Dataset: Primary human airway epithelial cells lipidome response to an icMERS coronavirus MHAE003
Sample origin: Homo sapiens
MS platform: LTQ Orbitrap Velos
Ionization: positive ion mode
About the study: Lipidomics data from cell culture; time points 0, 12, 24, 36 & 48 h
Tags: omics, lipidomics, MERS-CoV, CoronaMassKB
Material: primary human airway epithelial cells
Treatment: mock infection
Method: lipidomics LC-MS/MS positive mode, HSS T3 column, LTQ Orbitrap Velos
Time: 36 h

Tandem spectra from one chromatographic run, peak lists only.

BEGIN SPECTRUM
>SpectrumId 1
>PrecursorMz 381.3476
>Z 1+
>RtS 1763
Peak m/z, intensity
95.1276, 4
97.0981, 4
109.0493, 8
111.1255, 4
123.1133, 6
125.0846, 3
137.1116, 9
151.0924, 8
165.1046, 4
179.1493, 4
193.1630, 3
219.1814, 3
293.3152, 3
307.2954, 4
321.2855, 7
323.3269, 5
325.2326, 29
335.3546, 19
337.3502, 4
345.3003, 14
363.3404, 100
364.3958, 5
END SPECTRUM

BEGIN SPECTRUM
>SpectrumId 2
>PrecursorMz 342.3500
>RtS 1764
Peak m/z, intensity
169.1150, 3
268.3164, 8
281.2485, 6
282.2424, 36
283.2780, 4
286.2867, 7
295.3599, 10
296.2445, 5
297.2925, 13
298.3121, 39
299.2759, 4
300.2344, 23
306.2959, 10
307.2763, 4
324.3092, 100
325.2587, 13
END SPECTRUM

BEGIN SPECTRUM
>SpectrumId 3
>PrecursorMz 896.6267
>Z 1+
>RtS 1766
Peak m/z, intensity
199.1096, 55
227.1556, 100
459.4076, 4
487.3653, 5
878.8604, 5
879.7037, 25
END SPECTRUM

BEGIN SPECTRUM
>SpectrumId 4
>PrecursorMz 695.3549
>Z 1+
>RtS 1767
Peak m/z, intensity
311.2714, 14
369.3217, 14
563.5375, 15
571.5169, 28
593.3002, 20
594.5817, 29
595.5483, 18
596.5465, 19
597.6212, 80
620.8773, 14
621.6425, 14
634.6269, 13
635.5426, 70
636.8380, 18
637.5315, 21
638.4614, 21
639.4876, 36
659.4318, 24
663.6762, 16
676.5349, 35
677.5543, 100
678.5156, 18
END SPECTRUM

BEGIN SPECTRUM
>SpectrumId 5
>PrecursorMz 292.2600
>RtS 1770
Peak m/z, intensity
109.1396, 12
124.0889, 9
138.1464, 16
153.1456, 15
165.1886, 22
166.1812, 24
178.2213, 20
192.1498, 9
206.9995, 10
208.1698, 14
220.1965, 13
221.1552, 14
222.0911, 13
232.2820, 28
233.1837, 11
234.1978, 15
235.1805, 41
236.2896, 10
250.1969, 11
257.1656, 16
274.2621, 100
275.1918, 30
END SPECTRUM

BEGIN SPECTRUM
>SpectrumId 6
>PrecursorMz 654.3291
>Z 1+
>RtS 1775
Peak m/z, intensity
542.3044, 7
569.5386, 3
582.6330, 7
594.6209, 5
596.6100, 11
598.3858, 12
608.6636, 3
635.6784, 6
636.6453, 16
637.4784, 100
END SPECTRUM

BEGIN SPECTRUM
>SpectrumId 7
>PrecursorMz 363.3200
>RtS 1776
Peak m/z, intensity
99.1210, 3
148.9855, 6
247.1626, 15
251.1847, 100
252.0347, 4
307.2544, 4
345.3110, 16
363.3188, 41
END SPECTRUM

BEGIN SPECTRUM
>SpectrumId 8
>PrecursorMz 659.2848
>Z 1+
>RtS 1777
Peak m/z, intensity
191.1270, 10
192.0876, 3
285.1532, 72
286.1479, 41
341.3191, 7
342.2432, 4
391.2070, 7
435.2704, 4
459.4751, 3
527.6436, 5
529.2924, 94
530.3014, 100
585.4675, 7
586.5151, 6
601.5439, 7
640.6068, 7
641.5707, 17
642.5627, 5
651.0110, 4
END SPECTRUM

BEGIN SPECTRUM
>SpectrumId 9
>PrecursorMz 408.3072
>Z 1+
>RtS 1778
Peak m/z, intensity
220.1464, 16
221.1431, 49
222.1233, 14
249.2194, 17
250.1849, 41
266.2507, 24
282.3284, 7
294.3040, 11
306.2945, 6
334.3735, 11
348.3535, 6
349.3660, 7
350.4352, 8
351.3772, 9
352.3929, 8
361.4201, 6
362.3826, 35
363.4214, 7
371.4502, 5
376.4034, 5
390.3983, 100
391.4323, 20
END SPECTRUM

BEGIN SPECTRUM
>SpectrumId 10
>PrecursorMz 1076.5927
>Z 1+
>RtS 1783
Peak m/z, intensity
285.1435, 5
325.1620, 5
327.2973, 3
341.2719, 8
475.3374, 3
569.3589, 7
609.4627, 8
623.5239, 3
625.4674, 11
703.4359, 6
741.4172, 14
755.5029, 5
759.5737, 25
775.5643, 11
815.7832, 3
909.6235, 28
947.5776, 7
1003.7015, 9
1041.6821, 25
1058.7478, 9
1059.6987, 100
END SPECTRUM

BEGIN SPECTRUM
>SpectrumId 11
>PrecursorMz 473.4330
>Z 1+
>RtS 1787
Peak m/z, intensity
225.1360, 5
267.3362, 4
333.3402, 4
347.3019, 9
351.3705, 4
361.2682, 6
399.2640, 3
413.2668, 11
414.4196, 3
415.5055, 8
417.3168, 100
418.3100, 13
427.4591, 4
428.2726, 4
429.3655, 4
431.4166, 5
437.2963, 5
438.3665, 5
441.3930, 4
454.5527, 9
455.4314, 70
456.3785, 27
END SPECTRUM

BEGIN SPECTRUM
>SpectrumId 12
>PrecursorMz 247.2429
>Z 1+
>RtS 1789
Peak m/z, intensity
81.1012, 11
95.0693, 23
107.1267, 8
111.1408, 9
121.0382, 45
123.1413, 18
135.0687, 81
137.1654, 25
149.1126, 81
150.1567, 7
151.1618, 28
163.0984, 96
165.1844, 33
177.1390, 100
187.1621, 8
189.1529, 7
190.0332, 16
191.1238, 65
205.0893, 29
219.1902, 20
229.1085, 42
230.1954, 20
END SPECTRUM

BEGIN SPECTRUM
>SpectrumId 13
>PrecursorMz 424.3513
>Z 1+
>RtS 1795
Peak m/z, intensity
140.0933, 6
368.2359, 4
377.3953, 100
378.4086, 3
405.4210, 4
406.3855, 21
407.3794, 5
END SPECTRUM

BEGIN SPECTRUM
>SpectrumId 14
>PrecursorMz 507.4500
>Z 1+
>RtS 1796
Peak m/z, intensity
239.2404, 8
281.2416, 7
282.2283, 23
283.2248, 11
351.3797, 31
352.3828, 26
393.4026, 9
394.3985, 100
395.3744, 72
396.0231, 4
489.4657, 11
END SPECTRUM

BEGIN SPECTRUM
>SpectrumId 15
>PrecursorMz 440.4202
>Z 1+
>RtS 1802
Peak m/z, intensity
183.2306, 5
220.2472, 4
300.2755, 4
310.0862, 4
312.3170, 3
314.1418, 3
324.2888, 5
332.6813, 3
342.3309, 3
352.4206, 8
355.2760, 4
358.3612, 7
367.3328, 4
382.4165, 98
383.2517, 4
384.2288, 16
404.4787, 14
405.4118, 8
421.7051, 13
422.4155, 100
423.3817, 80
425.4063, 7
END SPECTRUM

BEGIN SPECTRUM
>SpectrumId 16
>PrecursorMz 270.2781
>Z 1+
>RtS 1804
Peak m/z, intensity
76.0368, 6
123.0800, 4
142.1260, 5
168.1392, 3
170.0577, 4
185.1643, 5
186.1742, 5
192.1829, 4
195.1845, 4
207.2162, 4
212.1892, 8
225.1765, 5
228.1819, 20
234.2972, 14
235.2717, 11
239.0789, 5
242.2491, 8
252.2216, 100
253.1945, 36
END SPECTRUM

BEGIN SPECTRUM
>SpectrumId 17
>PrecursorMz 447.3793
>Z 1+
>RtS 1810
Peak m/z, intensity
123.1375, 5
205.1888, 5
226.2412, 5
227.2818, 6
235.2295, 5
279.3188, 5
297.2773, 9
307.2254, 4
335.3305, 6
362.2947, 9
373.2772, 9
377.3975, 4
387.3660, 8
389.3773, 12
391.3247, 24
401.4887, 4
405.3665, 5
411.4491, 10
428.4778, 14
429.4250, 100
430.2583, 15
431.1573, 20
END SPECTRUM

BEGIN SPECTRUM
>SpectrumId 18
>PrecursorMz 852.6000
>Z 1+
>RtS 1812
Peak m/z, intensity
199.0927, 63
227.1557, 100
459.3954, 4
487.3146, 6
834.8743, 5
835.6993, 31
END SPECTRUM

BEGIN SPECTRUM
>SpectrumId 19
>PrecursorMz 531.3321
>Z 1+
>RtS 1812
Peak m/z, intensity
309.1602, 25
345.1247, 3
377.3009, 9
401.1872, 5
418.2909, 12
419.1965, 7
419.2960, 5
441.2538, 12
443.2330, 8
446.3586, 17
475.2592, 100
END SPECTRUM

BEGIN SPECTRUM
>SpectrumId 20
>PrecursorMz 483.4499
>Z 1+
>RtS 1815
Peak m/z, intensity
181.0422, 6
184.1772, 10
227.1502, 5
255.1825, 23
297.3264, 7
351.3635, 8
382.3727, 5
384.3768, 6
399.1979, 10
409.4246, 9
423.3803, 19
424.4537, 7
425.4709, 24
427.1701, 51
428.2833, 7
437.4062, 11
438.3547, 6
447.4747, 16
451.5001, 10
455.4658, 6
465.4280, 100
466.3765, 34
END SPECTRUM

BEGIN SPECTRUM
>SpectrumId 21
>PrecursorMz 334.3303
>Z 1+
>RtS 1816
Peak m/z, intensity
95.0183, 11
109.0642, 15
123.1121, 11
124.1008, 11
137.0148, 9
149.1302, 9
151.1547, 14
165.1707, 10
166.1747, 9
194.1936, 11
196.1908, 14
198.1371, 11
208.2163, 16
224.2340, 12
250.3040, 9
252.2541, 10
264.2584, 10
274.2227, 9
278.2292, 15
299.2689, 30
316.2699, 100
317.2389, 97
END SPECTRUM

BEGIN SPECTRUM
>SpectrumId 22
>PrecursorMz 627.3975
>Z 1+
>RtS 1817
Peak m/z, intensity
255.3000, 16
377.4417, 11
391.4036, 10
453.3806, 12
465.4849, 10
495.5123, 11
496.3410, 11
514.5003, 10
515.4781, 21
539.5020, 18
551.4872, 11
553.5564, 11
567.4117, 22
569.4875, 50
570.8500, 18
571.4843, 13
583.5358, 10
591.4807, 17
592.5461, 17
609.5068, 100
610.5375, 36
618.8994, 23
END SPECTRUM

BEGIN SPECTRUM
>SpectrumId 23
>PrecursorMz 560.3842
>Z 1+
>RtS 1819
Peak m/z, intensity
419.4025, 12
421.4114, 5
447.3920, 5
448.4810, 14
460.4986, 5
473.3100, 100
477.4942, 5
497.3256, 18
498.5394, 5
499.4848, 6
500.5544, 15
501.6027, 13
502.4535, 15
504.4803, 13
513.6659, 6
515.5802, 10
524.5612, 9
525.4564, 7
541.5729, 48
542.5135, 100
543.5294, 69
551.8141, 9
END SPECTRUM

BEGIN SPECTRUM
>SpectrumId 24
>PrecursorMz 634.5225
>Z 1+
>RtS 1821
Peak m/z, intensity
410.3177, 19
480.4613, 23
522.4565, 100
523.1132, 5
616.5878, 3
617.4772, 6
619.6041, 3
END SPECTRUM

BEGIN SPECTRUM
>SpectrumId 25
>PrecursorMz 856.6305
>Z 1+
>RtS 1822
Peak m/z, intensity
199.1140, 65
227.1639, 100
243.2389, 3
331.2330, 5
359.2931, 8
769.6656, 13
838.7065, 9
839.7758, 17
856.6396, 7
END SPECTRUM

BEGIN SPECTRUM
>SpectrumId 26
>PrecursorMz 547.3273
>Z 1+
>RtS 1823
Peak m/z, intensity
292.2994, 8
293.3464, 6
417.3053, 5
429.4371, 6
445.5060, 7
459.4907, 8
462.2536, 9
473.3391, 24
474.3694, 10
487.5410, 39
488.5348, 11
489.5047, 23
491.3882, 14
501.5356, 8
503.4941, 9
509.5329, 8
511.4654, 16
515.5341, 6
517.4634, 5
528.5422, 25
529.4919, 100
530.4514, 41
END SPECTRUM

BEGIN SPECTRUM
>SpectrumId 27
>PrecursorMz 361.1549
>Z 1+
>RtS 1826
Peak m/z, intensity
89.0730, 3
101.0791, 6
115.1064, 5
119.0510, 13
137.0833, 24
225.2532, 4
263.1378, 8
305.1659, 100
305.9685, 4
307.1415, 8
313.3831, 12
319.1307, 9
325.3445, 3
342.4042, 5
343.3441, 16
END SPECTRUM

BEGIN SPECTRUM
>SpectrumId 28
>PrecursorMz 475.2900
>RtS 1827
Peak m/z, intensity
417.3541, 13
418.3271, 87
419.2704, 100
419.8755, 7
457.4504, 3
458.4727, 7
END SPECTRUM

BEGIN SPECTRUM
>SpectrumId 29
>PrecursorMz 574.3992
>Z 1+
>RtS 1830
Peak m/z, intensity
363.3173, 8
387.4760, 14
461.3779, 22
462.4247, 22
473.3811, 53
474.3501, 61
475.3258, 45
485.5533, 12
511.4428, 11
513.5562, 13
514.4335, 24
515.4320, 35
516.4768, 22
517.6225, 17
518.8187, 42
528.4502, 9
538.3369, 22
539.5138, 16
542.5599, 9
555.5212, 46
556.5457, 100
557.4814, 42
END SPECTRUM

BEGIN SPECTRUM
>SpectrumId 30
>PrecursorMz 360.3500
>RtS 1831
Peak m/z, intensity
97.0645, 5
97.1007, 5
106.9419, 3
115.0751, 18
123.1166, 4
127.9155, 3
138.0066, 3
191.1061, 34
192.1090, 18
251.0447, 9
253.2270, 3
255.8646, 3
263.0457, 44
305.0924, 100
307.1075, 10
319.1103, 5
323.9202, 4
342.2769, 15
END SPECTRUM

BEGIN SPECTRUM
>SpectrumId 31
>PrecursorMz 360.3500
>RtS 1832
Peak m/z, intensity
97.1344, 4
99.1234, 4
115.0647, 28
191.1818, 6
192.1692, 3
263.1083, 10
304.2289, 3
305.1183, 100
307.1502, 12
319.2611, 10
342.4208, 8
343.3514, 6
END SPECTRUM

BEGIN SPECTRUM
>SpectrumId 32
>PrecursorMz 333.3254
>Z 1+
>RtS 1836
Peak m/z, intensity
95.0625, 11
123.1652, 20
125.1082, 7
135.1033, 9
137.1038, 15
149.1089, 9
151.1935, 16
163.1343, 6
175.1533, 6
179.0973, 10
189.2417, 8
193.1967, 14
205.1751, 8
207.1701, 32
217.2019, 7
219.2165, 6
235.2397, 9
245.2643, 6
249.2693, 12
277.2978, 9
297.2184, 7
315.3589, 100
END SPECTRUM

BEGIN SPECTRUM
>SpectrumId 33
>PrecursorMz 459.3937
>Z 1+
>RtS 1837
Peak m/z, intensity
149.1228, 4
196.1421, 4
233.2232, 3
273.2139, 3
291.2505, 17
331.3849, 5
332.2360, 16
333.2669, 32
357.3932, 3
386.3721, 4
399.3894, 9
402.3551, 4
403.2733, 100
404.0085, 5
413.3285, 6
414.4706, 4
415.4919, 3
423.4193, 6
424.5033, 4
440.4711, 3
441.3969, 69
442.3886, 32
END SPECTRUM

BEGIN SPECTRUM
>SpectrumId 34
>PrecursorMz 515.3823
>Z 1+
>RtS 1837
Peak m/z, intensity
95.0852, 71
109.1009, 85
112.9546, 44
123.0793, 88
123.1166, 100
135.0793, 66
137.0948, 49
143.9708, 41
149.0593, 56
190.8855, 46
191.1784, 39
293.2392, 40
313.2278, 42
403.1996, 78
418.8144, 42
419.1932, 41
441.2565, 70
453.5386, 43
454.2275, 54
459.2578, 69
498.2512, 41
506.3851, 45
END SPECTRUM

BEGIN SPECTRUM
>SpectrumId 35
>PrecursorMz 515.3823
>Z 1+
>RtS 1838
Peak m/z, intensity
251.2031, 4
389.3585, 8
393.4287, 5
398.4832, 4
403.3185, 4
417.4965, 4
427.2043, 7
431.4097, 5
441.2587, 8
455.4130, 15
456.5286, 4
459.2150, 35
469.4707, 5
471.5017, 8
472.4406, 4
473.4756, 10
479.6620, 5
480.4915, 6
496.8172, 23
497.4548, 100
498.4116, 25
506.4885, 4
END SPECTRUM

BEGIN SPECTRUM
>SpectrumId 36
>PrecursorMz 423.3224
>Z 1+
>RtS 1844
Peak m/z, intensity
140.0819, 6
301.2086, 3
349.3182, 5
363.3171, 6
365.3437, 3
366.3605, 4
367.2763, 18
377.3862, 10
391.4232, 9
405.4127, 100
406.4331, 7
END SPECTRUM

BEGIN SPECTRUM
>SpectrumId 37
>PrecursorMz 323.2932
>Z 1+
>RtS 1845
Peak m/z, intensity
95.0853, 88
97.1010, 41
107.0854, 16
109.0645, 19
109.1009, 100
111.1166, 27
113.0594, 35
121.1007, 27
123.0801, 15
123.1164, 84
127.0750, 19
135.1165, 18
137.0956, 31
137.1320, 55
151.1114, 17
151.1476, 35
155.1060, 15
165.1269, 14
165.1631, 20
179.1426, 19
305.2819, 23
323.2905, 87
END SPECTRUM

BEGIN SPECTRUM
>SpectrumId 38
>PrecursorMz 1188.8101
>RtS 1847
Peak m/z, intensity
255.2460, 34
271.2616, 11
357.1949, 9
359.4148, 19
375.2826, 8
376.8019, 9
435.0854, 9
447.3987, 9
487.5550, 11
601.5500, 12
663.6713, 9
733.6984, 10
734.6315, 8
945.8069, 30
989.7366, 10
1101.9354, 19
1107.9078, 16
1123.4098, 12
1130.4211, 11
1140.0258, 10
1171.2656, 48
1172.0531, 100
END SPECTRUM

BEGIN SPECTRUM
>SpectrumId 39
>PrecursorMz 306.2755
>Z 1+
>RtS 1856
Peak m/z, intensity
95.1184, 12
125.0795, 7
138.0973, 5
141.1680, 9
149.1537, 7
152.8632, 7
164.1689, 5
166.1559, 36
169.0358, 7
182.2089, 5
193.1484, 11
202.2213, 5
205.2170, 9
208.1918, 13
208.8297, 8
221.2297, 13
246.3088, 5
248.2149, 23
250.2488, 19
270.2838, 25
288.3240, 100
289.2224, 14
END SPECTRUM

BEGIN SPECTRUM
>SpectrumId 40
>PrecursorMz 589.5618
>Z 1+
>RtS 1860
Peak m/z, intensity
306.3606, 100
311.2780, 17
431.3731, 4
473.3821, 5
477.4786, 14
502.5079, 49
504.1468, 4
513.6639, 5
515.4957, 5
517.6041, 4
529.5113, 12
530.5029, 6
531.4981, 16
532.8696, 6
543.5961, 5
544.8011, 4
545.7278, 9
553.5759, 6
557.5798, 6
571.4456, 52
572.3680, 15
581.1538, 5
END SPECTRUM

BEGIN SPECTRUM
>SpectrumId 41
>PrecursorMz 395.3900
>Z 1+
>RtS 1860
Peak m/z, intensity
95.1071, 34
109.1035, 79
111.1252, 39
123.1322, 64
125.1062, 31
127.0691, 13
137.1510, 48
139.1232, 21
149.1462, 13
151.1670, 91
165.1756, 52
177.2006, 11
191.1881, 34
193.1983, 59
207.1459, 23
221.2434, 15
233.2691, 30
235.2495, 32
335.4136, 14
339.2944, 13
359.4257, 73
377.3900, 100
END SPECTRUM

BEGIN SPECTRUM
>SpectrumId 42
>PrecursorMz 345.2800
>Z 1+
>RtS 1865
Peak m/z, intensity
149.1454, 9
201.1667, 100
217.2490, 3
219.0945, 7
233.1508, 4
243.2052, 7
261.2179, 5
285.3287, 4
287.3434, 4
327.3352, 24
END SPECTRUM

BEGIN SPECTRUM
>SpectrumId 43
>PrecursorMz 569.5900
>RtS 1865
Peak m/z, intensity
284.3041, 51
285.2997, 100
286.2905, 52
513.2311, 4
551.3832, 6
END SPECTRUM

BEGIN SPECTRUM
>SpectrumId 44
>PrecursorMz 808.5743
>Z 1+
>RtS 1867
Peak m/z, intensity
199.1357, 69
227.1706, 100
459.4404, 5
487.4616, 5
625.5864, 3
749.7013, 15
790.5673, 6
791.7317, 40
END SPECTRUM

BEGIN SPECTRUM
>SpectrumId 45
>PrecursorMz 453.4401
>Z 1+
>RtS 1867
Peak m/z, intensity
123.0905, 5
184.1866, 6
191.0191, 23
233.0849, 33
267.2460, 5
327.1544, 5
353.4279, 5
369.2750, 5
379.3236, 5
393.3541, 20
395.4185, 11
397.2880, 36
405.3284, 5
406.4769, 10
407.4201, 7
408.8943, 8
411.4237, 5
417.3903, 14
421.4911, 6
434.3618, 7
435.4059, 100
436.3739, 34
END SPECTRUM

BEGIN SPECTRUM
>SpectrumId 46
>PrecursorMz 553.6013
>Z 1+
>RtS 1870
Peak m/z, intensity
230.2237, 7
284.2806, 16
363.4279, 5
367.3184, 5
437.0605, 6
454.5223, 6
479.4858, 7
492.6524, 6
493.5142, 13
494.5095, 6
495.4496, 22
496.2993, 6
497.3562, 37
507.5078, 8
511.3742, 6
517.5440, 15
521.3340, 9
534.8621, 33
535.5820, 100
536.5555, 33
537.5584, 6
544.6707, 8
END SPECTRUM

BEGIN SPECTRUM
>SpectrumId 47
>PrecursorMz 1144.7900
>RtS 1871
Peak m/z, intensity
271.1498, 14
315.2888, 4
359.3480, 26
403.3377, 8
465.3193, 4
487.4344, 4
513.5272, 4
531.4899, 7
557.3978, 6
575.4116, 9
601.6394, 4
663.4523, 4
689.5974, 3
707.5277, 3
901.6592, 16
945.8950, 4
1127.8324, 100
END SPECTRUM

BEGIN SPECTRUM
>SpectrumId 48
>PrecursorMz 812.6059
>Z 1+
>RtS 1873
Peak m/z, intensity
199.1415, 60
207.9784, 10
227.2152, 100
271.3366, 4
605.6665, 11
627.7443, 9
714.7404, 6
725.6368, 14
754.7397, 3
795.0344, 5
795.7429, 8
END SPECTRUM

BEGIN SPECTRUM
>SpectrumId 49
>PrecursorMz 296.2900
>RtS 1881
Peak m/z, intensity
81.1129, 13
83.0811, 39
97.1163, 100
111.1198, 90
125.1163, 62
128.1116, 10
156.1603, 29
167.1737, 15
181.0514, 23
198.1707, 63
199.2135, 12
212.2238, 55
213.1704, 24
221.2243, 12
226.2446, 58
238.2669, 9
239.2546, 30
240.2113, 59
240.9066, 10
251.2816, 9
278.3010, 63
279.2946, 33
END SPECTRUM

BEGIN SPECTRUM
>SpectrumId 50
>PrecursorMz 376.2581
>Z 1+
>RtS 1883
Peak m/z, intensity
208.1440, 4
233.1934, 5
236.2461, 7
250.2653, 14
257.1953, 4
274.2429, 4
292.2989, 8
293.2097, 28
302.2501, 10
313.3476, 4
317.1060, 6
319.3735, 4
320.2869, 10
330.3588, 4
334.4131, 4
340.3961, 5
341.2166, 5
344.2970, 5
348.3860, 4
357.3847, 10
358.3193, 100
359.2751, 18
END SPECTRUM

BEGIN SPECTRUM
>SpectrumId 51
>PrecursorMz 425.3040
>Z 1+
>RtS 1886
Peak m/z, intensity
138.0437, 4
185.1709, 4
197.1364, 4
257.1436, 4
267.2212, 6
271.1977, 100
283.1853, 14
296.3424, 6
299.2665, 7
303.1911, 8
313.2576, 10
323.2766, 67
324.2834, 8
327.2281, 29
339.2338, 9
341.2769, 4
351.3239, 4
365.3317, 8
369.2695, 40
406.4382, 11
407.3643, 39
408.4126, 15
END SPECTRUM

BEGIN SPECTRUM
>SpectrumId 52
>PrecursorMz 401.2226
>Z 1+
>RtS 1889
Peak m/z, intensity
275.2751, 5
289.2494, 4
300.3294, 8
301.3391, 3
345.2063, 83
346.1177, 6
355.3703, 4
365.3235, 8
382.4456, 18
383.3693, 100
384.2337, 7
END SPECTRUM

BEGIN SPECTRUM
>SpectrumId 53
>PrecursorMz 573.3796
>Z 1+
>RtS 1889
Peak m/z, intensity
202.1251, 22
203.1934, 12
220.1682, 10
419.4405, 21
461.4062, 70
474.5611, 11
485.5675, 9
487.5181, 6
488.5328, 7
499.5417, 8
506.9683, 6
513.5369, 19
515.4653, 26
516.4843, 10
517.4673, 25
531.6499, 7
537.4910, 11
554.5197, 30
555.5193, 100
556.4987, 16
558.5586, 8
564.3120, 7
END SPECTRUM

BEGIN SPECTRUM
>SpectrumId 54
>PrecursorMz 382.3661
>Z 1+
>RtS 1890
Peak m/z, intensity
326.3352, 5
354.4034, 100
355.0415, 6
364.3740, 18
365.3558, 7
END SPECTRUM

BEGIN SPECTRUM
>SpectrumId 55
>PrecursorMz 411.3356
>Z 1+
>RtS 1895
Peak m/z, intensity
155.0963, 11
156.1188, 4
217.0632, 4
225.1539, 6
267.2258, 8
281.2312, 4
287.2113, 8
299.2237, 10
309.3356, 6
327.2449, 4
338.3220, 5
351.3773, 11
354.3435, 4
355.3150, 100
356.3513, 13
365.4176, 5
369.3642, 8
375.4022, 10
383.4453, 4
392.4148, 23
393.3747, 69
394.3457, 10
END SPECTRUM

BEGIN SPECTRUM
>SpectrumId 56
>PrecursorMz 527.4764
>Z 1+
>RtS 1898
Peak m/z, intensity
231.1900, 8
255.2130, 7
327.3035, 25
341.3206, 35
383.3809, 11
411.2329, 7
413.3178, 9
425.4553, 8
442.4329, 9
451.4306, 10
467.3817, 24
469.5355, 24
471.4098, 64
472.3774, 8
483.5372, 9
485.4432, 7
491.3546, 7
495.4149, 8
509.4394, 100
510.3738, 39
511.2332, 9
519.0701, 99
END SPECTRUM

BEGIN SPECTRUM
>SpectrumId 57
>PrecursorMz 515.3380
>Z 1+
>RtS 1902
Peak m/z, intensity
347.1396, 5
385.1922, 4
403.2021, 18
441.2538, 36
459.2641, 100
497.3169, 3
END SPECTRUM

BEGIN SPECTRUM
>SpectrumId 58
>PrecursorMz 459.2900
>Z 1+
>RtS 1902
Peak m/z, intensity
149.0585, 3
302.2103, 3
346.1603, 4
347.1398, 22
385.1911, 8
402.2258, 35
403.1936, 49
403.2331, 100
441.2545, 27
END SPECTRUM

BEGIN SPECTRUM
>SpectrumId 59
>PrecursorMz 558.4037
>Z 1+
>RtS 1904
Peak m/z, intensity
401.4018, 5
402.3803, 5
446.6668, 6
457.3064, 50
458.4946, 26
459.3308, 33
473.1539, 8
476.4730, 5
497.3542, 43
498.5498, 18
499.6538, 8
500.4462, 16
501.3391, 6
502.5115, 27
513.5391, 5
515.4322, 43
516.4821, 7
522.1051, 13
523.4771, 7
539.7108, 29
540.5277, 100
541.4490, 72
END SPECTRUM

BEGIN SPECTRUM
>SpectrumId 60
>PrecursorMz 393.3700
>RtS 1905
Peak m/z, intensity
95.0541, 4
109.1242, 10
123.0741, 7
137.1585, 5
149.0943, 3
151.1706, 11
165.1759, 6
169.1004, 12
191.1989, 6
193.2102, 4
233.2382, 5
239.2092, 4
249.2029, 3
281.2505, 91
309.1575, 5
323.3323, 4
335.3759, 18
337.2775, 11
357.3818, 9
374.4292, 7
375.4104, 100
376.3266, 91
END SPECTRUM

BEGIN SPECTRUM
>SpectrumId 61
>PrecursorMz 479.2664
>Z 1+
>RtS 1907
Peak m/z, intensity
123.1075, 4
140.0781, 5
335.4044, 5
359.3942, 6
363.3746, 4
365.3813, 3
391.4186, 3
405.3964, 6
406.4456, 7
418.4300, 6
419.3764, 14
420.4219, 5
421.4354, 10
422.4016, 4
423.3179, 17
432.5182, 3
433.4669, 6
443.4436, 15
447.5281, 6
460.4439, 40
461.4526, 100
462.4173, 19
END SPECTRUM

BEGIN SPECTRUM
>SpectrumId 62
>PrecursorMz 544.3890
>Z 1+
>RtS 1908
Peak m/z, intensity
91.0685, 16
95.0362, 15
156.0356, 14
205.9076, 15
227.2006, 27
258.1624, 15
258.7600, 16
326.3284, 15
364.6976, 15
401.2234, 100
416.5055, 15
454.3196, 19
457.2827, 52
END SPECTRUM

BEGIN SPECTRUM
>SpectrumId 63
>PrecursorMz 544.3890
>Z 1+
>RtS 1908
Peak m/z, intensity
334.3695, 4
376.3841, 4
381.3605, 4
401.4945, 5
432.4178, 4
457.3451, 100
458.2872, 6
459.3528, 6
484.5563, 6
485.4367, 4
486.3401, 11
487.4333, 13
488.3669, 19
497.3945, 6
498.5775, 5
500.0937, 6
509.3797, 8
525.6094, 26
526.5995, 29
527.5534, 14
528.6724, 4
535.4249, 7
END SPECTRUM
